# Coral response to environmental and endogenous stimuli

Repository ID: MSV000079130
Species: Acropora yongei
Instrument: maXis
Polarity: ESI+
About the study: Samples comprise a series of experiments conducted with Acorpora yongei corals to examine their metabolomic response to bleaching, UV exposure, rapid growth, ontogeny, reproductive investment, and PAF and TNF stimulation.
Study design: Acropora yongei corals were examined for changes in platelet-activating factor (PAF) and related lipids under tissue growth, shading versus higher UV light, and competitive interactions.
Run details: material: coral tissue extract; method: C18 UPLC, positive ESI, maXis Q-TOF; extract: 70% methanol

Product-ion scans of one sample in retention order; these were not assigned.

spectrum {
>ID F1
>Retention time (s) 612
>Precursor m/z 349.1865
139.1144 -- 924, 144.9295 -- 904, 175.9492 -- 584, 179.0593 -- 358,
185.9931 -- 942, 228.0361 -- 999, 232.0537 -- 867, 243.0461 -- 547,
275.1908 -- 773, 275.2139 -- 641, 277.0592 -- 433, 342.6618 -- 320,
346.2335 -- 678
}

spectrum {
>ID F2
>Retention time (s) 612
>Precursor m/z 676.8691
158.9627 -- 130, 159.0455 -- 146, 195.0881 -- 121, 198.2053 -- 130,
200.9523 -- 999, 201.9521 -- 79, 207.1035 -- 134, 216.9233 -- 104,
226.9474 -- 107, 246.1087 -- 95, 252.8700 -- 132, 253.8710 -- 79,
268.9303 -- 107, 270.9763 -- 88, 301.1328 -- 72, 310.9329 -- 116,
312.2537 -- 95, 319.1880 -- 102, 336.1869 -- 81, 336.9232 -- 403,
338.9842 -- 137, 362.9348 -- 109, 393.2990 -- 134, 404.9119 -- 100,
471.3387 -- 93, 472.8824 -- 93, 478.3858 -- 123, 506.4163 -- 104,
510.3200 -- 107, 517.4143 -- 111, 519.8818 -- 81, 607.3886 -- 93,
613.3772 -- 72, 625.1987 -- 97, 651.8704 -- 104, 673.5200 -- 74
}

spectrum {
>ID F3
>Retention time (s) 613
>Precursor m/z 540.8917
135.0006 -- 103, 200.9504 -- 999, 201.9555 -- 106, 216.9213 -- 156,
226.9608 -- 166, 228.9517 -- 108, 231.0735 -- 166, 252.8680 -- 71,
269.8698 -- 121, 270.9723 -- 111, 279.1247 -- 111, 282.3157 -- 83,
296.1097 -- 151, 326.1747 -- 73, 349.2856 -- 98, 357.1700 -- 106,
370.1986 -- 86, 381.8412 -- 96, 393.2849 -- 108, 407.2277 -- 81,
420.8582 -- 149, 421.0783 -- 61, 422.3125 -- 134, 472.3453 -- 111,
473.2914 -- 103, 480.3487 -- 103, 481.1210 -- 81, 502.3602 -- 88,
521.5917 -- 144, 539.3434 -- 93
}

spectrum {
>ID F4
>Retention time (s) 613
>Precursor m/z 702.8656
135.0006 -- 109, 158.9648 -- 197, 160.1021 -- 88, 200.9530 -- 86,
217.9337 -- 90, 226.9503 -- 999, 227.9569 -- 226, 228.9539 -- 94,
235.9086 -- 111, 243.9369 -- 119, 275.1590 -- 84, 294.1746 -- 131,
294.9427 -- 394, 295.9385 -- 195, 301.1307 -- 105, 320.8770 -- 158,
332.8107 -- 121, 333.1702 -- 103, 353.8118 -- 115, 355.2094 -- 82,
357.1362 -- 80, 362.9244 -- 172, 363.9418 -- 92, 376.8178 -- 113,
428.8526 -- 90, 430.9013 -- 80, 430.9364 -- 88, 439.1593 -- 117,
443.2141 -- 84, 481.2563 -- 98, 498.9018 -- 168, 520.7693 -- 86,
535.2747 -- 119, 538.8167 -- 107, 557.8527 -- 121, 602.5112 -- 90
}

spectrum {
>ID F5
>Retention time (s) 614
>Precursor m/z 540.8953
107.9676 -- 123, 128.9488 -- 57, 129.9904 -- 74, 158.9620 -- 175,
197.0780 -- 108, 200.9521 -- 999, 201.9494 -- 118, 226.9515 -- 194,
227.9432 -- 76, 229.7586 -- 47, 239.1159 -- 86, 240.9968 -- 135,
242.8509 -- 89, 249.9105 -- 106, 252.8702 -- 239, 268.9280 -- 42,
272.8553 -- 108, 304.2007 -- 93, 320.8580 -- 113, 329.8535 -- 123,
337.7983 -- 64, 338.9734 -- 42, 352.8678 -- 62, 365.2058 -- 76,
371.2050 -- 91, 412.7912 -- 86, 477.2769 -- 111, 538.3529 -- 138,
538.5857 -- 108, 539.1659 -- 113, 539.2306 -- 79, 539.3507 -- 153
}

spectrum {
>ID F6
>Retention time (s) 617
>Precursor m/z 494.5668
100.0518 -- 75, 113.0621 -- 115, 135.0023 -- 75, 142.9342 -- 84,
153.0502 -- 84, 220.0602 -- 58, 224.9643 -- 150, 226.9553 -- 210,
231.0706 -- 88, 259.0961 -- 44, 268.1236 -- 57, 271.3201 -- 77,
322.1332 -- 82, 343.1795 -- 100, 344.2015 -- 55, 357.1326 -- 88,
357.1665 -- 80, 357.2116 -- 86, 358.1488 -- 75, 375.1741 -- 97,
376.2542 -- 73, 378.2759 -- 33, 406.7903 -- 62, 473.3436 -- 119,
491.3416 -- 69, 491.3768 -- 57, 492.2242 -- 100, 492.3037 -- 49,
492.3346 -- 100, 492.5554 -- 79, 492.8735 -- 64, 494.5640 -- 999
}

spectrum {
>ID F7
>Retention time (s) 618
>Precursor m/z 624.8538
90.9771 -- 140, 135.0053 -- 169, 158.9610 -- 134, 173.0818 -- 175,
176.0451 -- 105, 193.0790 -- 153, 200.9527 -- 999, 216.9244 -- 277,
217.9370 -- 134, 218.9263 -- 299, 226.9523 -- 426, 227.9441 -- 108,
228.0012 -- 124, 228.9488 -- 127, 260.9477 -- 175, 270.9727 -- 121,
280.9032 -- 99, 282.8946 -- 172, 284.9099 -- 207, 285.0208 -- 172,
285.9287 -- 140, 307.2222 -- 153, 329.1682 -- 175, 334.8471 -- 127,
336.9224 -- 111, 352.9029 -- 99, 353.9243 -- 118, 355.1496 -- 127,
465.1055 -- 143, 470.3348 -- 169, 472.9366 -- 130, 491.3371 -- 124,
537.2567 -- 99, 563.7535 -- 146, 590.4625 -- 105, 622.6119 -- 153
}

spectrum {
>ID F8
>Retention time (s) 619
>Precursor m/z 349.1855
151.0397 -- 874, 168.1343 -- 999, 209.1045 -- 609, 218.0503 -- 500,
291.1535 -- 686, 330.3160 -- 718, 347.1376 -- 686
}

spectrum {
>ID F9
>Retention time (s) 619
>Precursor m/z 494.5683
153.0421 -- 96, 182.0785 -- 95, 184.8901 -- 115, 225.1095 -- 81,
226.9555 -- 52, 236.9265 -- 49, 264.1194 -- 93, 295.1572 -- 36,
345.1752 -- 57, 359.2702 -- 90, 377.3997 -- 85, 379.7889 -- 51,
405.2203 -- 52, 405.3325 -- 57, 410.2314 -- 55, 431.8521 -- 74,
433.3381 -- 62, 444.7091 -- 65, 457.4438 -- 46, 487.5044 -- 25,
492.2836 -- 28, 492.4867 -- 33, 494.5636 -- 999
}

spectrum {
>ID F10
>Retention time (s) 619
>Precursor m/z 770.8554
158.9637 -- 97, 174.9369 -- 96, 184.0739 -- 109, 200.9551 -- 115,
217.9357 -- 102, 226.9503 -- 999, 227.0075 -- 117, 280.8885 -- 100,
282.0103 -- 82, 291.8704 -- 100, 294.9419 -- 185, 301.1570 -- 96,
301.9000 -- 102, 311.1469 -- 96, 349.8906 -- 82, 362.9273 -- 203,
364.9355 -- 82, 374.8948 -- 105, 379.9208 -- 96, 420.8805 -- 82,
430.8272 -- 76, 430.9138 -- 145, 431.0006 -- 84, 493.3925 -- 80,
493.8037 -- 92, 496.0661 -- 78, 498.8925 -- 80, 501.1811 -- 103,
505.2078 -- 88, 505.3241 -- 88, 511.2870 -- 117, 566.8026 -- 80,
580.4055 -- 97, 609.3422 -- 84, 630.8293 -- 78, 698.9968 -- 137
}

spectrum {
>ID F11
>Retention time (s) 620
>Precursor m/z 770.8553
158.9632 -- 177, 174.9612 -- 120, 184.0687 -- 109, 200.9556 -- 116,
216.9240 -- 100, 226.9526 -- 999, 227.9528 -- 120, 243.9413 -- 125,
265.9508 -- 95, 268.9385 -- 118, 286.9049 -- 131, 294.9405 -- 304,
310.9198 -- 93, 311.9207 -- 100, 318.2440 -- 134, 322.1719 -- 93,
333.2134 -- 168, 348.8837 -- 95, 349.1997 -- 125, 362.9246 -- 299,
380.8925 -- 106, 401.2255 -- 100, 409.2941 -- 97, 427.8883 -- 125,
430.8492 -- 143, 430.9170 -- 106, 438.8711 -- 109, 447.9016 -- 136,
535.2695 -- 109, 569.3089 -- 140, 598.8377 -- 118, 633.3932 -- 113,
642.8494 -- 127, 670.6536 -- 95, 701.4268 -- 97, 768.5855 -- 122
}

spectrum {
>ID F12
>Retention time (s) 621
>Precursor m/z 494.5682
150.9962 -- 64, 163.0363 -- 26, 184.8799 -- 59, 194.1309 -- 63,
226.2253 -- 57, 226.9593 -- 56, 231.0672 -- 49, 242.2843 -- 60,
242.8546 -- 82, 252.8677 -- 56, 267.2863 -- 67, 285.0875 -- 60,
317.1266 -- 79, 319.1464 -- 57, 331.2582 -- 67, 334.0095 -- 63,
335.2217 -- 47, 342.2726 -- 86, 358.1896 -- 64, 365.9716 -- 44,
368.0761 -- 57, 375.2545 -- 46, 381.3010 -- 87, 386.1813 -- 49,
391.2822 -- 50, 393.1898 -- 52, 393.2174 -- 64, 400.7910 -- 40,
405.2657 -- 70, 427.2422 -- 31, 494.5644 -- 999
}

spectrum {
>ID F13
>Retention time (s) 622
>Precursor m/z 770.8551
184.0721 -- 87, 184.0910 -- 102, 200.9507 -- 108, 210.9891 -- 110,
215.0935 -- 133, 216.9292 -- 140, 226.9521 -- 999, 243.9418 -- 85,
261.0636 -- 99, 265.1341 -- 83, 294.9400 -- 199, 295.9525 -- 78,
302.9122 -- 110, 324.1941 -- 95, 345.8874 -- 91, 362.8458 -- 87,
362.9291 -- 193, 363.9288 -- 85, 372.9112 -- 89, 376.9689 -- 112,
380.2876 -- 129, 395.8985 -- 112, 428.1404 -- 102, 430.9207 -- 169,
434.0450 -- 106, 439.9066 -- 104, 480.8902 -- 114, 497.0356 -- 121,
517.4463 -- 93, 579.8191 -- 87, 615.7487 -- 121, 615.8475 -- 97,
620.3945 -- 95, 689.3998 -- 95, 701.4230 -- 80, 762.7960 -- 85
}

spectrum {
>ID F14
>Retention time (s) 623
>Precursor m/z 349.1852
150.1293 -- 111, 158.9707 -- 135, 216.9240 -- 165, 226.9503 -- 54,
230.0618 -- 119, 235.1326 -- 122, 253.0639 -- 95, 275.1272 -- 113,
287.1983 -- 92, 349.1835 -- 999
}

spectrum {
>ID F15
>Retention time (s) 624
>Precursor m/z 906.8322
158.9632 -- 239, 219.0572 -- 194, 226.9500 -- 505, 242.1325 -- 167,
243.9396 -- 186, 265.9605 -- 201, 270.9789 -- 171, 294.9383 -- 213,
294.9667 -- 194, 352.8986 -- 319, 362.9314 -- 999, 368.8898 -- 213,
378.9180 -- 156, 407.3397 -- 198, 430.9110 -- 479, 439.8634 -- 144,
463.8994 -- 156, 465.8088 -- 152, 488.8911 -- 270, 498.9047 -- 292,
501.9047 -- 152, 511.2437 -- 156, 512.7703 -- 194, 514.9312 -- 205,
556.8748 -- 213, 566.8843 -- 779, 567.8935 -- 167, 568.2220 -- 163,
637.9089 -- 171, 641.8234 -- 182, 704.9150 -- 228, 706.9296 -- 232,
766.4482 -- 148, 772.8472 -- 220, 838.8470 -- 232, 880.7485 -- 182
}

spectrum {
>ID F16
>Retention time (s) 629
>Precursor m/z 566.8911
135.0996 -- 77, 158.9633 -- 428, 198.9572 -- 75, 206.8976 -- 75,
209.1134 -- 46, 213.0108 -- 46, 226.9516 -- 999, 227.8202 -- 50,
227.9514 -- 104, 228.9540 -- 67, 230.9216 -- 69, 231.0910 -- 80,
246.8745 -- 48, 293.8734 -- 51, 294.8650 -- 47, 294.9427 -- 77,
306.0294 -- 47, 310.2985 -- 60, 357.2066 -- 52, 393.2838 -- 62,
397.3118 -- 44, 421.0689 -- 30, 427.2209 -- 82, 434.3087 -- 37,
446.9073 -- 44, 450.2710 -- 50, 488.3535 -- 48, 505.2533 -- 63,
525.4105 -- 39, 547.8515 -- 60, 565.3214 -- 33, 565.3640 -- 38
}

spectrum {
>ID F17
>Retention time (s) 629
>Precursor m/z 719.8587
90.9730 -- 140, 158.9668 -- 368, 174.9515 -- 322, 200.9535 -- 267,
226.9501 -- 999, 242.9255 -- 192, 243.9447 -- 469, 260.9115 -- 150,
265.9633 -- 211, 282.9707 -- 179, 294.9354 -- 146, 298.9168 -- 189,
309.8849 -- 202, 310.9337 -- 192, 311.9298 -- 146, 312.0291 -- 140,
341.0654 -- 146, 351.2251 -- 156, 352.9092 -- 211, 379.9330 -- 202,
380.8367 -- 150, 394.2869 -- 146, 412.8400 -- 146, 413.2647 -- 146,
421.8943 -- 140, 446.9032 -- 146, 447.0967 -- 211, 447.7913 -- 143,
449.9037 -- 182, 465.1554 -- 179, 480.8185 -- 140, 527.7898 -- 156,
549.8470 -- 150, 649.5589 -- 160, 716.9697 -- 146, 717.5667 -- 150
}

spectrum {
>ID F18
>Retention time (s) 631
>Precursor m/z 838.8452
158.9600 -- 270, 176.9960 -- 149, 200.9593 -- 213, 216.9220 -- 234,
226.9489 -- 999, 268.9669 -- 161, 291.9213 -- 125, 294.9346 -- 125,
296.9367 -- 197, 310.9234 -- 167, 362.9174 -- 349, 362.9650 -- 161,
363.9255 -- 164, 364.9312 -- 167, 386.1564 -- 161, 410.8603 -- 270,
412.8555 -- 176, 420.9865 -- 131, 430.9118 -- 635, 431.9355 -- 134,
432.8327 -- 149, 432.9404 -- 194, 434.6937 -- 118, 495.0958 -- 140,
498.8985 -- 319, 499.9121 -- 152, 523.2177 -- 140, 536.7973 -- 115,
572.8547 -- 118, 598.8550 -- 115, 600.8876 -- 121, 667.8865 -- 115,
705.3776 -- 149, 708.8545 -- 131, 734.7691 -- 149, 812.5338 -- 134
}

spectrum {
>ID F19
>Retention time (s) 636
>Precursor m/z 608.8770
135.0047 -- 178, 149.1312 -- 125, 158.9645 -- 121, 165.1548 -- 128,
192.9459 -- 141, 197.9735 -- 121, 198.9772 -- 156, 200.9517 -- 999,
218.9158 -- 101, 226.9526 -- 139, 230.9311 -- 103, 249.1551 -- 169,
254.8781 -- 101, 268.9415 -- 81, 269.0821 -- 163, 270.9807 -- 187,
271.0083 -- 172, 278.1477 -- 130, 283.1218 -- 112, 298.9207 -- 79,
304.1285 -- 95, 335.8597 -- 84, 336.9359 -- 141, 338.9266 -- 117,
361.8448 -- 79, 404.2728 -- 119, 406.9501 -- 81, 411.2491 -- 92,
443.3267 -- 114, 451.1379 -- 114, 463.2910 -- 79, 476.2699 -- 99,
507.3588 -- 119, 605.3813 -- 130, 606.4555 -- 84, 607.3710 -- 90
}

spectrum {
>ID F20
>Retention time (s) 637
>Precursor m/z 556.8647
129.9862 -- 152, 148.9344 -- 171, 158.9650 -- 999, 200.9518 -- 361,
216.9221 -- 345, 218.9156 -- 120, 219.0601 -- 152, 226.9487 -- 625,
228.9604 -- 136, 230.9311 -- 104, 241.1209 -- 102, 244.2740 -- 99,
265.1789 -- 112, 268.1232 -- 93, 275.9052 -- 139, 276.9773 -- 112,
285.0371 -- 102, 285.9349 -- 110, 288.0826 -- 96, 290.1874 -- 99,
291.8816 -- 142, 294.9462 -- 171, 300.9612 -- 147, 308.1398 -- 168,
343.1125 -- 96, 361.4059 -- 104, 381.1954 -- 168, 407.1389 -- 107,
407.2794 -- 107, 443.3308 -- 150, 501.4723 -- 134, 517.2369 -- 96,
553.4331 -- 118, 554.3747 -- 163, 554.8854 -- 123, 555.3261 -- 136
}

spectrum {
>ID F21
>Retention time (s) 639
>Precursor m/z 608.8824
135.0030 -- 94, 158.9615 -- 405, 197.9776 -- 110, 200.8740 -- 83,
200.9512 -- 999, 201.2211 -- 105, 201.9569 -- 114, 202.9808 -- 103,
203.1453 -- 101, 208.0333 -- 103, 218.9278 -- 83, 223.0221 -- 99,
225.0208 -- 85, 237.1021 -- 110, 249.1128 -- 114, 263.2027 -- 146,
265.9607 -- 139, 294.9533 -- 107, 301.2135 -- 83, 305.1986 -- 105,
318.8765 -- 94, 326.8830 -- 116, 336.0387 -- 83, 336.9251 -- 105,
337.8506 -- 83, 340.1481 -- 121, 346.2349 -- 139, 347.1984 -- 107,
363.9303 -- 114, 455.1841 -- 90, 507.3593 -- 99, 546.2006 -- 92,
550.3152 -- 92, 561.2515 -- 116, 605.3672 -- 92, 606.3616 -- 85
}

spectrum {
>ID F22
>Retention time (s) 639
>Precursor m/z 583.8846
107.9681 -- 328, 128.9560 -- 111, 150.1245 -- 239, 158.9642 -- 698,
174.9376 -- 88, 175.9499 -- 151, 177.0471 -- 147, 195.0944 -- 200,
200.9501 -- 167, 216.9418 -- 167, 226.9529 -- 999, 227.9499 -- 157,
230.9827 -- 128, 235.1328 -- 144, 239.1136 -- 138, 243.9427 -- 328,
244.0534 -- 151, 244.9776 -- 138, 253.8784 -- 102, 289.0666 -- 183,
289.1343 -- 151, 290.8834 -- 141, 294.9601 -- 160, 311.9140 -- 118,
323.1052 -- 138, 376.2539 -- 128, 385.2318 -- 138, 386.2520 -- 183,
394.8888 -- 200, 414.8249 -- 134, 435.2643 -- 56, 514.8910 -- 95,
519.2806 -- 151, 581.3431 -- 174, 582.1688 -- 151, 582.3608 -- 59
}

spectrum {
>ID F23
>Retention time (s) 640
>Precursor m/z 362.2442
90.9771 -- 97, 150.1216 -- 80, 158.9626 -- 355, 161.1179 -- 69,
179.1366 -- 105, 191.1115 -- 86, 193.0837 -- 79, 200.9495 -- 94,
210.2112 -- 94, 212.0561 -- 67, 219.1332 -- 86, 226.9565 -- 324,
230.0568 -- 122, 231.0636 -- 137, 232.0507 -- 67, 235.7977 -- 43,
239.0358 -- 49, 241.0523 -- 65, 242.0554 -- 107, 246.2275 -- 45,
291.1944 -- 77, 309.2054 -- 52, 346.2189 -- 82, 359.3799 -- 47,
360.3610 -- 64, 362.2403 -- 999
}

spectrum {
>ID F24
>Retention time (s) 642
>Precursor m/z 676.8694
129.9858 -- 120, 135.0000 -- 122, 181.0782 -- 138, 182.8877 -- 120,
197.9673 -- 140, 199.1001 -- 109, 200.9531 -- 999, 201.0848 -- 113,
202.9573 -- 120, 219.0624 -- 151, 226.9470 -- 189, 232.9094 -- 127,
242.9841 -- 107, 248.0638 -- 98, 248.1767 -- 98, 264.7667 -- 98,
265.9600 -- 131, 268.9461 -- 180, 270.9706 -- 109, 310.9188 -- 91,
333.9502 -- 98, 335.0494 -- 89, 336.9237 -- 535, 362.9196 -- 98,
392.9715 -- 140, 399.2573 -- 135, 402.2653 -- 122, 404.9066 -- 146,
430.9097 -- 95, 476.8896 -- 102, 535.3138 -- 84, 561.0370 -- 80,
570.8657 -- 98, 590.8224 -- 78, 648.7746 -- 89, 673.4167 -- 140
}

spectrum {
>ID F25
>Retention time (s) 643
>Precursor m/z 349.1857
121.0947 -- 117, 133.1014 -- 79, 137.0915 -- 128, 221.1203 -- 107,
235.0983 -- 135, 240.0615 -- 112, 293.2151 -- 145, 349.1845 -- 999
}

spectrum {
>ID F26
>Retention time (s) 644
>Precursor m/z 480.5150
135.0024 -- 122, 175.9624 -- 58, 183.1058 -- 102, 190.9244 -- 76,
200.9438 -- 96, 208.9435 -- 127, 211.1384 -- 111, 216.9292 -- 93,
223.1432 -- 89, 254.8360 -- 82, 256.2581 -- 109, 267.1230 -- 138,
274.1421 -- 122, 284.2946 -- 116, 288.1460 -- 60, 301.2090 -- 102,
311.1927 -- 47, 349.2322 -- 93, 350.9898 -- 51, 351.1576 -- 113,
352.9686 -- 102, 371.1858 -- 134, 373.1822 -- 82, 393.2992 -- 76,
399.1223 -- 120, 462.7886 -- 62, 478.2467 -- 80, 480.5128 -- 999
}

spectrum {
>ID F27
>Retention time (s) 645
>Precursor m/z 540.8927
129.9900 -- 105, 132.9909 -- 204, 137.0539 -- 92, 158.9641 -- 105,
200.9489 -- 999, 201.9545 -- 97, 252.2654 -- 103, 259.8315 -- 95,
265.2682 -- 101, 268.9566 -- 41, 269.0774 -- 86, 269.9693 -- 72,
294.8523 -- 88, 334.9248 -- 103, 470.3358 -- 95, 471.2772 -- 82,
480.2321 -- 74, 481.2401 -- 62, 537.6319 -- 90, 539.1827 -- 95,
539.2983 -- 90
}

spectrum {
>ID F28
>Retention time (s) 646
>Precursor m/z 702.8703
150.0945 -- 113, 158.9646 -- 208, 159.9678 -- 154, 163.0000 -- 101,
200.9464 -- 212, 205.0749 -- 91, 209.0727 -- 119, 226.9497 -- 999,
227.9567 -- 133, 228.9551 -- 97, 243.9403 -- 89, 267.1161 -- 91,
270.9778 -- 129, 294.9380 -- 595, 294.9894 -- 83, 295.9370 -- 75,
335.2135 -- 93, 352.9233 -- 119, 362.9231 -- 176, 363.9209 -- 73,
373.1010 -- 77, 378.8972 -- 119, 424.2429 -- 91, 428.8957 -- 131,
428.9658 -- 127, 430.9145 -- 196, 465.2917 -- 77, 498.8844 -- 93,
498.9155 -- 97, 501.2743 -- 95, 572.1450 -- 85, 598.8645 -- 97,
605.4965 -- 99, 642.1406 -- 113, 643.5938 -- 89, 699.5541 -- 93
}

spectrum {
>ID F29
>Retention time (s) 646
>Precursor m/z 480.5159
129.9879 -- 125, 132.9888 -- 99, 159.0956 -- 59, 173.0520 -- 135,
179.0671 -- 76, 219.0946 -- 68, 226.9494 -- 104, 254.2832 -- 108,
256.2674 -- 114, 293.1432 -- 123, 327.1766 -- 85, 340.3557 -- 89,
343.1333 -- 61, 363.2530 -- 119, 366.2328 -- 80, 422.4330 -- 93,
464.5279 -- 72, 478.7816 -- 112, 480.5142 -- 999
}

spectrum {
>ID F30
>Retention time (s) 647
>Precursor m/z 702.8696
158.9657 -- 89, 206.8976 -- 51, 214.0140 -- 51, 217.9242 -- 74,
226.9510 -- 999, 227.9529 -- 57, 243.9439 -- 52, 270.9849 -- 43,
277.1159 -- 51, 285.9276 -- 45, 294.9370 -- 226, 295.9308 -- 47,
327.2169 -- 52, 333.2019 -- 54, 342.8502 -- 62, 343.2488 -- 68,
344.2372 -- 60, 362.8632 -- 57, 362.9261 -- 181, 363.3069 -- 51,
365.1908 -- 57, 396.8953 -- 63, 401.2526 -- 47, 430.9184 -- 55,
431.8320 -- 45, 440.1469 -- 53, 488.8682 -- 55, 498.8855 -- 45,
505.8528 -- 47, 563.8243 -- 47, 607.6004 -- 66, 610.9457 -- 44,
629.5462 -- 49, 635.4421 -- 44, 640.8364 -- 44, 699.6503 -- 51
}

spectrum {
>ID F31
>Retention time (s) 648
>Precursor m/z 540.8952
129.9814 -- 65, 132.9615 -- 69, 134.9991 -- 95, 135.1181 -- 87,
136.0079 -- 36, 142.9408 -- 89, 158.9622 -- 95, 198.8562 -- 45,
200.9524 -- 999, 200.9919 -- 87, 201.9665 -- 73, 202.9661 -- 58,
221.1028 -- 69, 226.9494 -- 151, 233.1132 -- 124, 239.1221 -- 84,
252.8672 -- 60, 254.2838 -- 73, 270.3235 -- 106, 272.8358 -- 55,
279.0241 -- 91, 280.1888 -- 78, 281.2125 -- 82, 298.9123 -- 86,
336.9358 -- 87, 357.1539 -- 67, 383.3075 -- 73, 383.8064 -- 53,
403.1564 -- 91, 411.1878 -- 100, 425.2692 -- 98, 493.2960 -- 73,
495.3003 -- 67, 502.4937 -- 56, 538.2932 -- 73, 539.2725 -- 65
}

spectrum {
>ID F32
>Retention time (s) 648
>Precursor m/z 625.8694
122.0691 -- 201, 150.1266 -- 139, 150.1461 -- 150, 158.9606 -- 401,
159.9606 -- 189, 197.9759 -- 212, 200.9570 -- 999, 216.9214 -- 432,
217.9389 -- 235, 218.9214 -- 328, 219.0980 -- 235, 226.9531 -- 370,
237.1107 -- 174, 286.9044 -- 135, 294.9412 -- 247, 300.9192 -- 174,
306.9247 -- 174, 308.9153 -- 127, 311.0421 -- 162, 329.0590 -- 150,
336.9283 -- 166, 352.9054 -- 147, 353.9043 -- 135, 354.8821 -- 127,
367.1749 -- 247, 371.2666 -- 174, 405.3170 -- 193, 421.1179 -- 162,
421.2159 -- 162, 500.3623 -- 139, 546.8318 -- 158, 559.4833 -- 174,
611.4229 -- 174, 623.2753 -- 170, 623.5237 -- 147, 624.3042 -- 127
}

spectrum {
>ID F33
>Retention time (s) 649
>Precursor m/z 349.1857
111.0102 -- 268, 122.1001 -- 124, 134.1071 -- 124, 164.9145 -- 119,
180.0626 -- 99, 211.2055 -- 82, 235.0990 -- 164, 238.1174 -- 96,
242.0552 -- 169, 273.1059 -- 119, 291.1171 -- 68, 333.1554 -- 102,
347.1685 -- 130, 349.1855 -- 999
}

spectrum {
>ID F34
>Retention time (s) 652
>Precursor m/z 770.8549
158.9680 -- 295, 184.0741 -- 128, 185.0771 -- 128, 226.9498 -- 999,
227.9521 -- 134, 243.9471 -- 164, 265.9600 -- 134, 282.8936 -- 167,
294.9363 -- 445, 295.9430 -- 136, 326.8714 -- 128, 352.9166 -- 159,
362.9242 -- 353, 394.2987 -- 117, 404.9085 -- 128, 410.8650 -- 139,
420.8729 -- 134, 430.9165 -- 284, 432.8997 -- 120, 433.9852 -- 147,
434.9227 -- 136, 447.9134 -- 142, 490.8812 -- 134, 493.1546 -- 114,
498.9142 -- 111, 540.8727 -- 122, 556.8691 -- 120, 566.8683 -- 120,
569.4503 -- 181, 582.8685 -- 145, 634.8804 -- 170, 650.8402 -- 122,
654.2107 -- 122, 702.6541 -- 122, 755.5330 -- 114, 768.5916 -- 170
}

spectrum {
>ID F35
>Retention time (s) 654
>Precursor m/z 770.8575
158.9660 -- 97, 163.0305 -- 143, 200.9485 -- 102, 216.9243 -- 250,
218.9179 -- 219, 226.9496 -- 999, 242.9280 -- 97, 265.9626 -- 97,
275.9007 -- 95, 283.9483 -- 85, 294.9352 -- 277, 308.8935 -- 105,
317.0224 -- 83, 344.8569 -- 92, 353.2448 -- 129, 361.0260 -- 102,
361.9417 -- 158, 362.9259 -- 430, 363.9245 -- 117, 366.8918 -- 124,
384.0433 -- 107, 404.9254 -- 90, 430.9149 -- 362, 432.9068 -- 124,
460.8762 -- 143, 461.8722 -- 107, 464.8924 -- 114, 472.9097 -- 134,
496.8149 -- 92, 577.8282 -- 109, 582.9102 -- 112, 623.4725 -- 122,
624.8497 -- 78, 680.8160 -- 97, 767.4976 -- 97, 767.6464 -- 83
}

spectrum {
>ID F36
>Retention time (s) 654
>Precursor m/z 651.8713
128.9508 -- 127, 129.9856 -- 139, 158.9621 -- 154, 174.9464 -- 180,
175.9595 -- 198, 200.9554 -- 133, 226.9516 -- 999, 227.9878 -- 121,
234.0099 -- 174, 242.9232 -- 151, 243.9420 -- 511, 244.8487 -- 109,
244.9701 -- 130, 245.1134 -- 124, 253.8739 -- 112, 289.0888 -- 127,
292.2170 -- 127, 294.9491 -- 157, 298.0083 -- 133, 311.1150 -- 130,
311.9261 -- 139, 325.1744 -- 180, 335.1182 -- 115, 336.9350 -- 118,
343.1516 -- 171, 350.2774 -- 139, 356.3561 -- 127, 362.9335 -- 106,
385.1790 -- 136, 390.9773 -- 154, 394.8867 -- 103, 434.2287 -- 148,
442.3029 -- 168, 603.4119 -- 112, 619.3350 -- 130, 649.4943 -- 142
}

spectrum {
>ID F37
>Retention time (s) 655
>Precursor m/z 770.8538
158.9646 -- 203, 184.0736 -- 100, 198.9904 -- 90, 200.9576 -- 113,
226.9507 -- 999, 243.9403 -- 153, 260.9269 -- 86, 282.9733 -- 77,
294.9411 -- 280, 295.1535 -- 92, 295.9438 -- 107, 297.0027 -- 84,
297.0918 -- 115, 299.0124 -- 94, 322.1885 -- 117, 362.8586 -- 84,
362.9246 -- 260, 393.3184 -- 78, 397.1562 -- 82, 430.9187 -- 186,
432.8573 -- 100, 437.1783 -- 94, 451.8676 -- 94, 462.8608 -- 105,
498.8967 -- 105, 504.8898 -- 109, 530.8563 -- 111, 539.3267 -- 103,
569.2496 -- 88, 575.2862 -- 96, 586.5051 -- 82, 636.8311 -- 92,
640.8514 -- 80, 668.8842 -- 98, 705.8001 -- 80, 768.7057 -- 94
}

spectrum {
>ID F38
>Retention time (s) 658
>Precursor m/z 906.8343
158.9690 -- 144, 200.9518 -- 136, 216.9178 -- 149, 226.9532 -- 646,
242.9248 -- 111, 294.9410 -- 119, 296.9442 -- 130, 326.8920 -- 147,
331.9887 -- 138, 335.2274 -- 174, 344.9270 -- 130, 353.0277 -- 147,
354.2253 -- 122, 362.9218 -- 513, 369.8710 -- 157, 374.1894 -- 157,
377.2484 -- 128, 379.9150 -- 136, 412.8468 -- 133, 430.9114 -- 999,
431.8942 -- 117, 431.9255 -- 119, 432.9097 -- 128, 434.8716 -- 138,
443.8862 -- 149, 449.2735 -- 160, 489.8881 -- 133, 489.9189 -- 157,
498.8964 -- 565, 499.9021 -- 231, 566.8864 -- 212, 567.8872 -- 138,
571.9113 -- 122, 582.8907 -- 119, 624.8693 -- 128, 702.8577 -- 263
}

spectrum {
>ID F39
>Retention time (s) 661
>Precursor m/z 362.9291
149.0217 -- 434, 150.1291 -- 247, 158.9661 -- 999, 179.1460 -- 217,
201.2207 -- 85, 226.9481 -- 217, 226.9801 -- 72, 230.0622 -- 319,
231.0660 -- 106, 232.0537 -- 217, 240.0512 -- 276, 242.0518 -- 242,
242.9629 -- 162, 284.2780 -- 187, 308.2373 -- 179, 315.1377 -- 315,
344.3003 -- 191, 361.1634 -- 119, 361.2391 -- 208
}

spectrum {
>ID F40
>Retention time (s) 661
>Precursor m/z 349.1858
135.0998 -- 107, 145.0760 -- 128, 221.0468 -- 111, 230.0667 -- 103,
232.0603 -- 99, 234.1233 -- 61, 242.0580 -- 138, 277.8588 -- 41,
293.1339 -- 67, 303.2231 -- 79, 349.1858 -- 999
}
